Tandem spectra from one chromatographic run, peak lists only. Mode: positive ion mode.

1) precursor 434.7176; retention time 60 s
84.0441:32 84.0843:48 97.0313:72 112.0352:34 129.1025:100 136.0612:32 140.0869:35 151.0901:45 157.0965:42 170.0830:91 171.0297:34 171.0784:75 187.0739:63 196.0827:43 198.0774:30 200.1460:47 201.0766:57 214.1283:41 215.1390:50 217.1192:48 226.1300:32 238.0849:36 245.1252:31 248.0820:38 265.1194:47 266.1597:34 270.1456:33 301.1608:34 308.1767:35 324.1596:32 359.1978:39 359.2275:31 362.1859:71 364.1257:34 413.2265:34 416.1732:40

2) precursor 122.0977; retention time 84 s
77.0391:86 78.9859:22 79.0544:55 81.0328:10 81.0547:5 81.9406:6 95.0498:18 96.9991:6 97.9528:6 98.9841:5 103.0558:34 104.0602:21 105.0452:21 105.0704:100 106.0705:11 109.9446:5 115.0062:4 120.0798:4

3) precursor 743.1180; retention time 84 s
79.0538:6 105.0709:19 122.0999:9 169.0986:6 195.0769:5 218.1054:6 231.0392:6 278.1093:4 280.1326:5 288.1146:5 309.0352:5 314.1022:4 318.0292:6 390.3669:8 399.1589:4 420.4674:5 425.4918:4 426.2045:6 438.0513:6 488.4815:6 494.2000:4 497.1990:6 502.0901:4 531.2200:8 535.3698:7 539.9915:5 544.4907:6 569.9836:5 576.1469:6 591.1860:5 602.0162:4 622.0259:100 623.0235:14 626.6163:5 664.0496:4 730.1120:5

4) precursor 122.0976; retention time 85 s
77.0388:38 78.0414:6 79.0564:53 80.0538:7 93.0580:4 95.0527:17 96.9937:5 103.0547:100 105.0426:17 105.0712:70 106.0747:16 107.0558:5 109.0516:4

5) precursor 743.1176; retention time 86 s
81.0310:3 105.0730:10 113.0910:3 122.0959:21 169.0954:3 213.1177:3 221.1260:2 229.9835:3 235.0730:3 296.1752:2 308.1067:3 314.0872:3 381.0284:3 391.1498:3 407.9909:2 440.1353:4 446.6519:3 472.3658:2 479.1359:3 493.4268:3 501.2295:3 512.6834:3 515.2452:3 518.1559:3 525.0499:3 539.9871:3 555.0026:3 565.7380:4 572.2665:3 595.6732:2 602.9119:2 622.0265:100 623.0370:8 624.0135:3 632.7934:3 680.0984:3

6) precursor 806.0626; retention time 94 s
141.0661:11 171.0793:9 185.0401:13 186.0477:17 276.1823:9 280.1166:9 329.1101:9 342.9887:8 370.6647:11 381.1769:10 396.1886:8 416.2174:11 418.1310:9 420.0794:14 427.0226:9 432.9659:14 439.9098:11 446.1223:14 468.1898:9 535.4662:8 540.1304:14 542.5345:10 556.4678:13 559.3061:10 560.1891:9 571.5311:11 578.2113:11 580.7310:13 582.4485:9 584.5871:12 636.4549:11 644.0112:100 645.0335:14 657.0186:9 688.1161:8 726.1930:9

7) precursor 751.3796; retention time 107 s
91.0416:15 101.1103:13 138.0549:10 144.0691:11 147.1139:12 234.1228:10 244.1621:11 265.0542:10 288.9448:15 300.9250:11 315.1723:11 332.0911:11 335.0784:13 360.1660:10 372.2228:11 380.1593:18 395.1663:11 441.9286:13 451.1956:10 452.1999:16 469.2675:30 480.0941:14 487.1380:11 516.9223:11 540.0069:10 552.6105:10 565.1659:12 583.0997:11 602.0320:28 615.0730:10 631.0867:10 659.9432:10 691.9087:16 711.9157:19 723.8828:13 751.3713:100

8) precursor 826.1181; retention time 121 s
188.0730:52 189.0752:7 205.0993:13 206.0992:5 280.1140:3 622.0308:100 623.0330:15 624.0295:7

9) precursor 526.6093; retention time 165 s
86.0934:11 91.0570:5 102.0586:6 116.0737:20 119.0519:9 120.0814:8 136.0763:100 137.0781:6 144.8449:6 147.0437:9 157.0572:6 169.1348:8 175.1157:6 181.0968:14 184.0265:5 186.1222:6 189.0861:7 199.1462:6 201.0980:6 225.1621:9 226.1586:8 229.0984:7 229.1532:8 231.1124:6 270.1469:9 280.1682:7 292.1276:9 297.1861:5 310.2157:7 325.2329:5 367.2423:9 399.2279:7 440.8784:5 443.1578:7 453.3325:5 459.1579:6

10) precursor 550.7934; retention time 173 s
86.0962:12 106.0489:4 115.0866:5 120.0793:3 127.0908:4 133.0620:10 136.0776:17 155.0840:11 155.1193:9 169.1338:4 183.1494:25 213.0852:17 213.1195:4 217.1317:15 230.1140:100 231.1154:19 233.1285:4 235.1455:21 236.1461:3 240.1736:7 245.1299:16 252.1367:15 263.1397:5 264.1382:4 287.1536:4 313.1249:3 337.2222:37 338.2280:9 355.2140:3 360.1964:5 365.2213:21 399.2028:7 410.2027:6 468.2688:4 481.2707:6 549.0417:3

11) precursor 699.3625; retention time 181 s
86.0956:4 137.0847:2 169.1387:2 197.1239:3 201.1245:2 213.1261:2 215.0869:2 217.0934:2 302.1509:2 316.1651:2 336.1115:2 338.1374:2 367.2461:2 385.2330:2 404.1718:2 409.2162:2 410.2114:3 414.2122:2 435.1833:2 437.2075:4 438.2075:3 471.9042:2 483.2548:3 484.5437:2 524.3372:2 578.6034:2 579.3286:6 579.8154:2 580.3304:4 607.3029:3 627.8341:3 641.8597:2 644.9618:2 651.3437:3 697.7611:2 699.3640:100

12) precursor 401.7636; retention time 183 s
83.0590:3 86.0986:5 110.0730:26 111.0772:5 112.0779:4 115.9596:5 138.0646:6 166.0636:21 178.1353:8 181.0648:4 183.1499:11 217.1542:5 223.1562:25 229.1561:67 230.1553:8 233.1405:5 234.1239:24 235.1320:5 245.1380:3 251.1508:100 252.1533:11 261.1348:16 264.1333:3 279.1454:19 302.2017:5 302.9724:4 306.2168:5 321.1725:4 324.2280:11 346.2213:4 364.2341:65 365.2391:15 366.3132:3 376.1984:37 377.2024:11 399.2397:3

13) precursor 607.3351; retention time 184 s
86.0977:8 120.0805:3 133.0613:3 136.0763:14 155.0830:8 183.1520:10 185.1667:13 211.1446:4 213.0884:18 213.1624:15 214.1642:4 217.1336:5 224.1459:3 230.1142:100 231.1175:10 233.1311:3 240.1734:6 245.1323:7 252.1342:8 261.1202:5 268.1638:3 337.2260:29 338.2229:4 358.2141:3 365.2206:13 366.2178:4 376.2256:6 380.2055:3 388.2138:3 391.1834:3 399.2010:10 408.1929:7 450.3042:3 484.2956:3 581.3436:3 594.3250:6

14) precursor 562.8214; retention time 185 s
86.0977:3 101.0714:4 120.0821:14 126.0568:7 148.0625:5 167.1181:5 169.1346:4 171.1507:39 172.1558:5 181.0976:5 195.1119:6 199.1447:44 200.1495:4 217.1341:7 227.1005:4 233.1712:4 245.1151:100 246.1149:11 272.1272:3 296.2028:3 298.2164:7 342.1828:24 343.1860:7 355.1613:7 356.1561:3 395.2674:3 427.2704:8 455.2660:18 456.2713:5 472.2941:13 473.2832:5 486.2720:8 492.3234:3 538.3083:4 554.3379:3 555.3361:6

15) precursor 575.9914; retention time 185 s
84.0476:18 101.0757:13 120.0809:23 126.0561:30 129.1028:16 169.1344:13 171.1493:95 172.1566:18 197.1266:11 199.1075:11 199.1454:100 200.1489:32 217.1323:13 229.1502:21 234.1416:21 242.1482:18 292.2018:21 298.2054:14 326.1780:11 342.1833:15 359.1809:13 376.6904:12 425.2081:90 425.7005:16 437.2144:14 439.4957:10 441.2506:15 442.2482:10 453.2170:12 455.2622:22 472.2849:15 486.2410:12 508.2396:11 526.3481:11 554.3347:18 561.3200:11

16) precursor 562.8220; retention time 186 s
84.0454:4 86.0974:6 101.0726:4 120.0815:10 126.0568:4 148.0606:7 167.1189:3 171.1507:35 181.0991:2 197.1293:7 199.1454:39 200.1460:4 209.0942:6 217.1355:7 227.1032:3 233.1657:3 245.1146:100 246.1174:13 296.1957:3 298.2093:5 314.1871:3 342.1829:29 343.1860:7 355.1628:6 358.2097:8 359.2122:4 375.2444:4 427.2697:12 428.2768:5 455.2695:18 456.2618:4 458.2843:2 472.2914:9 486.2697:8 554.3292:4 555.3314:6

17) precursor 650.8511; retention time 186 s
86.0971:3 133.0630:3 136.0768:4 155.0835:5 173.1296:10 183.1499:7 201.1247:26 202.1292:5 213.0897:10 217.1338:4 230.1140:100 231.1176:12 235.1413:2 240.1764:2 245.1334:4 252.1313:5 261.1196:2 300.1931:31 301.1952:4 303.1724:2 337.2233:18 338.2259:5 365.2195:22 366.2249:6 399.2029:5 408.1970:2 463.2564:4 512.2870:3 562.2647:2 581.3410:4 594.3253:15 595.3224:6 609.3386:9 610.3413:4

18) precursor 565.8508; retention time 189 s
84.0420:12 86.0988:39 88.0427:14 101.0765:20 120.0815:25 167.1182:17 171.1512:41 181.0979:18 199.1444:64 209.0941:15 211.1428:35 216.0974:19 217.0838:49 217.1345:25 218.0951:13 234.1115:15 242.1528:19 245.1132:100 246.1197:37 251.1487:46 252.1490:17 296.1990:14 297.1843:12 336.2159:21 342.1803:18 343.1803:14 346.2261:13 364.2367:78 374.7318:12 432.2992:15 448.2011:18 455.2460:18 461.2886:29 472.2964:14 486.2679:16 534.3819:17

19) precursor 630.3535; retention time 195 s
86.0973:6 120.0820:5 137.0622:4 171.1477:6 183.1473:6 184.1011:5 184.1535:4 187.1086:36 195.0475:6 211.1097:4 215.1046:8 227.1058:10 229.1555:100 230.1598:14 239.0884:4 240.1347:5 249.1301:7 251.1583:6 310.1473:4 320.6650:4 332.1954:4 344.1448:6 354.1912:4 356.1697:5 357.6768:4 364.2476:5 365.1893:4 451.2177:4 452.2549:5 458.1955:5 543.2784:14 558.2415:4 571.2743:6 572.2870:5 583.8121:4 618.6447:4

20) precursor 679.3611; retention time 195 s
86.0992:100 129.1022:16 186.1719:31 203.1384:13 213.1615:46 214.1498:12 215.1438:19 219.1548:15 228.0867:14 229.1567:12 231.1691:22 246.0918:12 253.1735:16 279.1573:14 299.1797:14 306.1903:16 308.8795:14 312.1250:15 312.1534:17 322.1869:27 323.1898:13 334.1369:14 340.1468:33 352.1479:13 375.2533:14 425.2400:34 435.2690:21 436.2812:25 453.2234:18 496.0475:14 509.7790:14 548.3506:35 553.8385:13 566.7849:16 644.7720:14 662.3906:13

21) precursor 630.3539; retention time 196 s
102.0507:3 110.0720:6 130.0849:3 132.1039:5 142.0859:3 173.0958:3 180.0855:3 183.1519:6 187.1071:15 188.1054:4 201.1240:3 205.0964:4 215.1003:7 229.1562:100 230.1624:6 245.1614:4 251.1477:3 261.1445:3 306.0696:3 344.1424:3 345.6689:4 365.2009:4 389.7104:5 446.1548:3 459.7303:3 461.2480:3 478.2839:6 479.2826:3 480.2836:3 494.2260:5 504.3028:3 540.9364:3 564.7988:4 571.2731:7 607.3091:6 608.3343:4

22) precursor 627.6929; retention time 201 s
88.0409:13 108.0555:16 143.1141:12 157.0873:17 181.0890:21 187.1118:17 200.1194:13 204.1420:13 229.1540:54 229.2861:13 231.1740:19 233.1518:14 271.1047:11 286.0355:17 292.1345:20 307.1711:15 336.1743:15 340.8935:12 376.2156:13 398.6896:13 421.1762:38 444.7545:14 452.2486:12 461.2695:15 499.6519:13 500.2687:19 504.2542:16 510.8031:20 537.3367:14 552.9379:14 556.2328:14 622.0131:13 624.0315:100 625.0335:44 625.7731:12 626.0323:12

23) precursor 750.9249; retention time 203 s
86.0967:15 126.0598:12 130.0488:13 147.0773:99 211.1479:28 215.1396:10 260.1629:100 261.1560:17 279.1505:10 324.2304:27 330.9195:9 355.0437:15 384.1184:10 385.0419:9 433.2887:10 437.2315:11 439.0559:12 452.2870:10 458.1913:19 470.3002:77 471.2977:18 506.8332:11 526.2840:10 564.8096:32 565.3116:27 571.2701:11 585.3511:12 626.1257:10 633.3981:10 634.1152:10 657.8743:10 672.6767:11 677.9041:17 691.2988:10 709.3234:11 747.9467:10

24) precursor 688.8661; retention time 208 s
86.0971:4 104.0537:6 150.0612:5 169.1328:5 171.1512:31 172.1543:3 195.1167:3 197.1305:13 199.1456:100 200.1478:8 234.1371:3 242.1496:3 246.0969:3 253.1868:3 257.2009:3 298.2139:12 320.2033:6 321.2142:3 334.6823:3 412.8082:3 415.7317:3 417.7150:3 491.7309:8 492.2351:6 497.2118:4 509.3018:3 540.2617:54 540.7659:38 541.2614:9 541.7662:5 587.3231:3 589.8022:4 602.8965:3 616.6573:3 656.5712:3 672.3483:4

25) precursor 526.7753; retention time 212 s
103.0513:12 120.0823:100 166.0842:74 169.0979:11 172.0197:17 199.1120:16 205.1420:13 211.1418:14 217.1341:57 218.1137:13 218.1330:12 219.1526:47 227.1030:61 228.1079:22 245.1307:58 246.1384:12 247.1446:30 248.1472:24 294.2072:12 296.1576:11 316.1700:26 318.1790:13 336.9831:15 346.2148:12 375.0974:13 381.0965:13 438.2505:12 443.2315:26 460.8320:12 471.2202:28 472.9356:25 473.2524:26 473.7289:18 474.2426:13 475.2582:11 491.2770:19

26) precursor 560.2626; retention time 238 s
107.0859:1 115.9566:1 196.0415:1 199.0208:1 213.1603:1 216.1196:1 224.1037:1 241.0881:1 291.2072:1 337.2523:2 337.2830:1 341.1967:1 350.8868:1 405.1653:1 412.0625:1 412.2560:1 413.7998:1 419.8593:1 440.2054:1 470.1129:1 475.1906:1 486.2467:1 489.5177:1 506.2482:2 507.2284:1 515.2665:1 518.2252:1 522.2259:1 524.2594:1 540.2212:1 553.2415:1 554.2537:3 557.2445:2 557.3917:1 558.2492:2 560.2624:100

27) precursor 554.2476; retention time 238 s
120.0850:1 128.9515:1 146.0831:2 156.0887:1 163.9800:1 184.0766:1 187.0258:1 209.1287:1 291.7124:1 297.1595:1 324.1233:1 334.1351:1 413.2582:1 428.2867:1 436.3037:1 439.2354:1 442.1327:1 444.1306:1 447.2391:1 453.5001:1 461.0052:1 477.8406:1 484.2441:2 485.1912:2 500.2026:2 501.2101:2 503.2025:1 506.2325:1 518.2150:3 519.2253:2 536.2347:13 537.2437:4 537.4587:1 538.2328:1 547.4973:1 554.2460:100

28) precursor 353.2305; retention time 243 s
82.0324:9 84.0843:22 95.0517:11 100.9719:9 110.0724:9 110.9594:8 123.1149:8 136.0889:13 137.1330:15 142.9487:11 147.0143:16 147.0828:13 149.0963:12 150.0614:14 163.1129:9 170.9633:11 187.0645:11 190.0720:11 196.9477:9 199.0404:10 202.1077:12 209.1280:11 215.1150:8 239.1251:10 241.9629:11 243.0800:10 265.0859:14 270.0033:13 270.9746:12 301.2132:8 302.9369:9 324.2410:13 329.9569:10 351.1336:12 351.2138:8 353.2304:100

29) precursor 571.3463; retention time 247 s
102.0632:9 115.0535:8 129.1024:11 133.1006:19 155.0055:10 178.9603:8 191.1094:9 194.9941:7 199.1497:7 208.1429:10 209.0880:9 209.1646:10 215.1787:9 221.1530:16 225.1631:8 228.9075:11 230.7398:7 245.1584:10 254.9111:14 271.0001:9 273.1842:8 274.1934:9 299.7979:7 341.8255:7 355.2650:100 356.2581:18 357.2628:7 358.9201:8 373.2769:13 374.2845:19 412.8331:10 415.8203:8 434.8134:11 446.1954:12 461.3768:11 503.2033:7

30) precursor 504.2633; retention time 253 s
148.0623:6 152.1099:5 161.1318:3 180.0695:3 185.0546:3 222.1108:2 253.0528:3 269.1033:2 323.1073:3 342.0684:3 351.9480:2 362.8705:3 396.1941:2 400.1570:2 400.2099:2 412.8794:2 424.2416:4 425.2595:4 437.1239:2 442.2617:2 443.2559:1 446.9896:3 450.2148:3 459.2696:2 460.2833:3 461.2155:3 468.2542:11 486.1556:2 486.2544:31 487.2509:8 489.2834:3 492.0847:2 494.8771:1 504.2667:100

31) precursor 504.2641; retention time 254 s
128.9520:4 222.8904:2 224.0293:3 227.0985:5 237.1656:3 272.0997:4 272.8322:2 278.0902:2 290.6822:3 312.9193:3 317.1974:2 321.8251:4 328.2007:2 346.8250:4 360.9974:2 363.1696:3 375.2451:3 390.2090:2 394.2084:1 400.1871:2 402.1788:3 425.2451:4 426.7771:3 445.5454:6 458.2436:5 459.1693:3 459.2910:4 463.2418:2 465.2661:4 468.2505:7 486.2548:12 487.2621:7 488.2600:5 499.2362:3 502.3183:2 504.2634:100

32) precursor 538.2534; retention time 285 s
107.0854:5 119.0805:4 135.1203:4 151.0260:5 184.0714:7 194.9337:4 195.9416:5 256.8696:4 267.8913:4 276.9497:5 281.0044:6 320.0850:3 345.9915:6 374.9526:5 384.6745:7 387.0544:7 418.8622:4 422.7589:5 461.1815:3 461.2709:6 486.2520:7 499.1678:6 502.2344:9 503.2375:4 520.2402:26 538.2542:100

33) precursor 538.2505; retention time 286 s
123.0427:9 124.9370:6 164.9187:10 166.9461:6 177.0393:8 182.0871:7 198.9800:9 200.9543:6 255.1212:6 282.0544:13 292.0202:9 294.8931:7 313.1523:10 319.8827:9 320.2525:9 320.8037:7 326.9606:6 354.9686:9 360.8147:6 383.2313:6 388.8240:6 394.8564:6 395.2272:11 398.8183:8 405.1144:8 418.9257:8 422.8543:8 423.8486:7 430.1383:9 450.9622:7 466.1676:9 467.2575:12 502.2410:16 520.2385:14 521.2391:15 538.2502:100

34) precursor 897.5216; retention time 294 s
80.9510:3 110.0700:2 148.0733:2 159.0888:2 205.0994:2 355.2607:4 356.2667:3 431.2767:18 432.2803:9 433.2863:3 447.2459:2 448.2320:2 453.2563:12 454.2719:5 486.2622:2 489.2359:100 489.3133:3 490.2378:29 491.2304:19 492.2382:10 494.6862:2 527.8317:2 583.3211:2 612.8665:2 672.9263:2 691.3668:2 692.3657:2 695.9879:2 733.3503:2 734.1511:2 763.9694:2 855.5233:4 856.5496:2 857.4287:3 861.5262:6

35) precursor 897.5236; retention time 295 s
80.9496:6 84.0460:3 84.0832:3 197.1399:2 307.1166:3 360.8922:2 369.1539:3 374.2951:3 416.2483:3 431.2668:6 432.2777:5 450.2114:2 453.2485:7 454.2645:5 455.2607:4 466.2513:3 471.2694:4 489.1734:3 489.2327:100 489.3278:4 490.2402:22 491.2379:24 492.2359:5 503.2661:3 505.1722:3 551.9340:3 621.2184:3 633.3301:2 651.3828:3 660.3744:3 663.3744:2 855.5191:4 856.5207:3 857.5434:6 862.5466:5 877.5078:3

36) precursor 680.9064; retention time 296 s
115.9707:5 137.0494:5 174.1376:6 227.1803:5 245.1560:10 324.8923:5 355.2649:100 356.2713:24 373.2736:7 374.2732:6 391.2841:5 401.2525:7 410.2561:8 419.7653:9 425.1176:6 428.2607:4 428.7780:5 429.2295:8 431.2723:5 437.2868:8 453.2534:4 465.2533:13 465.7616:5 532.2269:5 546.2169:8 562.1650:5 571.1909:6 599.2407:5 606.8704:6 613.1179:5 623.9053:4 633.0768:5 634.0557:5 662.3380:5 662.3840:6 674.1609:7

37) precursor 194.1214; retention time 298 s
79.0523:5 96.9972:5 98.0588:6 104.9998:4 106.0462:5 107.0520:55 108.0530:7 108.9744:5 118.9560:6 118.9871:6 135.0452:100 136.0456:11 136.0823:9 141.1562:6 149.0487:4 150.0566:4 150.0815:5 168.9272:5 175.0869:5 194.1181:5

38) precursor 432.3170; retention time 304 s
80.9481:22 81.0725:23 90.9817:28 107.0857:31 133.1081:26 135.1223:21 136.9206:37 139.1096:27 147.1163:25 149.1335:21 156.0676:24 158.0801:24 160.1210:29 168.9336:24 173.1311:29 180.8905:31 189.1653:22 199.1413:25 203.1454:51 208.1165:27 213.1672:56 216.1733:21 225.1586:23 226.1484:23 229.1543:27 240.8792:21 244.9849:26 264.1646:24 280.2188:30 320.8915:23 322.2535:34 322.9041:28 339.2666:60 340.2759:40 414.3051:100 420.6918:27

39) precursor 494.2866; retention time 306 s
90.9754:20 128.9522:8 132.9472:13 158.0973:8 164.9306:10 184.9223:9 190.9245:8 216.0666:8 225.0077:14 230.9848:10 233.0891:8 249.1517:10 260.9540:7 291.0287:9 292.9852:9 306.9509:10 308.8812:9 313.1146:10 316.8748:6 338.9288:10 342.1310:7 345.9944:16 349.1862:7 359.0356:6 364.9716:11 388.8345:11 406.9914:8 414.2903:10 427.1236:11 430.8301:7 453.2589:22 468.3238:12 469.1848:6 476.2660:8 484.2670:8 494.2874:100

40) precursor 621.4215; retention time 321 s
103.0056:3 125.9936:6 246.9233:4 266.9318:3 268.9832:3 269.9376:4 274.9337:5 289.9460:6 291.9449:10 292.9250:5 309.9542:4 311.9486:6 329.9539:5 331.9513:15 333.9569:3 349.9773:5 351.9618:8 353.9547:4 373.9652:8 391.9764:8 393.9731:22 394.9785:3 413.9798:11 414.9808:3 415.9705:18 416.9549:6 455.9861:19 475.9962:34 476.9988:4 477.9900:35 478.9922:5 519.9958:3 540.0052:100 541.0029:12 558.0165:28 559.0178:4

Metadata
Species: Prevotella veroralis
Mass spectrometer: maXis
Preparation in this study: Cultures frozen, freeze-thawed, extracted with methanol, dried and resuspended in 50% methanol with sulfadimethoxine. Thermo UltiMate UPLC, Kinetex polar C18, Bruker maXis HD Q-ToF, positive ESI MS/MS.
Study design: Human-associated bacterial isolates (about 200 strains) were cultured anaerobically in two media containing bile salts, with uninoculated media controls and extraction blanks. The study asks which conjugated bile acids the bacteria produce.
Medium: fecal culture medium with bile salts
Extract: methanol
Strain: Prevotella veroralis F0319
Material: bacterial culture
Time: 72 h anaerobic incubation
Method: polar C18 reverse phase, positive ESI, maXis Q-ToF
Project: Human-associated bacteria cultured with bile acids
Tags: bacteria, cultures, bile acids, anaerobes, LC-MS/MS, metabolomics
